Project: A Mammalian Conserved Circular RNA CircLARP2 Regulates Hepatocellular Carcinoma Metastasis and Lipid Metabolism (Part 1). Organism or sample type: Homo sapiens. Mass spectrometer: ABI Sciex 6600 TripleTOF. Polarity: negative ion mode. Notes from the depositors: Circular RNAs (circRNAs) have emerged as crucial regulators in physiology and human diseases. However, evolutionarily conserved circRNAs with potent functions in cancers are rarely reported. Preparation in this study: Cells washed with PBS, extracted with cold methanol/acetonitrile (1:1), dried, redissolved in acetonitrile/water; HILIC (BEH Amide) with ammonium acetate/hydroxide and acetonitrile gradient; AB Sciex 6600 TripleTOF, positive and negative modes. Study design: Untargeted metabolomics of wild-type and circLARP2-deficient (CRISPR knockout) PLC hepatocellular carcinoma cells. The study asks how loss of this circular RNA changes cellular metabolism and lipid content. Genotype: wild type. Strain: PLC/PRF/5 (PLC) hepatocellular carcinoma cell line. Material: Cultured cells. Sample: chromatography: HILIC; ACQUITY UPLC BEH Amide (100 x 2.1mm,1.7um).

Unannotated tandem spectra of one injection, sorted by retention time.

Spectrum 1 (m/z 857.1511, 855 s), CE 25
                 Mass    relative abundance
               85.028                   765
               89.024                 10000
              101.024                  6636
              102.028                   315
              113.024                  3936
              119.034                  6270
              131.034                   729
              143.035                  1115
              149.046                   485
              161.046                   863
              179.056                  1946
              263.240                   457
              367.361                  1118
              368.365                   457
              392.390                  1344
              582.406                   312
              600.619                   442
              618.629                   389
              648.632                  8843
              649.634                  4966
              681.456                   377
              798.604                   312
              810.687                  7007
              811.689                  6235

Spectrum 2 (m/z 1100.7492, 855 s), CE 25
                 Mass    relative abundance
              112.985                 10000
              264.878                   692
              270.895                   759
              346.364                   726
              535.702                   787
              977.596                   836
              986.757                  2217

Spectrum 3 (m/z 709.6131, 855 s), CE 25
                 Mass    relative abundance
              234.818                  8003
              336.711                  7656
              360.132                 10000
              634.423                  9238

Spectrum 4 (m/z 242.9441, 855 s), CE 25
                 Mass    relative abundance
              146.961                  2544
              174.956                 10000

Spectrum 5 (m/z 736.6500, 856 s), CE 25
                 Mass    relative abundance
               89.024                 10000
              301.947                   365

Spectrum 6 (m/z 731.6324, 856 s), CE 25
                 Mass    relative abundance
               78.959                  1995
               82.953                  4272
               84.008                 10000
               91.881                  2018

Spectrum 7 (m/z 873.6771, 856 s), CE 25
                 Mass    relative abundance
               78.958                   701
              168.043                  1907
              281.249                   429
              365.344                   418
              366.347                   467
              813.688                 10000

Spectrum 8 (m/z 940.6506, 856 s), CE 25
                 Mass    relative abundance
              112.985                 10000
              118.965                  1617
              126.904                  2041
              128.959                  4404
              202.987                  2925
              221.154                  1108
              236.105                  1447
              279.235                  1283
              281.250                  2126
              293.179                  1432
              305.250                  3818
              332.097                  1089
              367.359                   981
              520.160                   981
              880.670                  2438
              894.643                  5239

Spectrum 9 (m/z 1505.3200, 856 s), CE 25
                 Mass    relative abundance
               75.238                  5957
               88.919                  5557
              101.361                  6792
              139.538                  6870
              207.448                  5537
              301.902                 10000
              334.400                  6768
             1339.670                  6504

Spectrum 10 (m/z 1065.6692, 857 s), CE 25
                 Mass    relative abundance
               88.879                   406
              112.985                 10000
              180.973                  1251
              248.964                   594
              421.113                   456
              474.407                   490

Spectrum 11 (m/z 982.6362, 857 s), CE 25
                 Mass    relative abundance
               86.956                  1472
              102.956                 10000
              112.985                  4673
              236.828                  1578
              464.243                  1630
              624.773                  1733

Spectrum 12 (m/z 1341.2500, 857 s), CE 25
                 Mass    relative abundance
              192.066                  4111
              217.820                  5776
              315.119                  5947
              380.337                  5176
              394.180                  5117
              430.781                  4780
              461.117                  4397
              646.619                 10000
              647.613                  8818
              723.949                  5034
              753.271                  4729
             1025.955                  5752
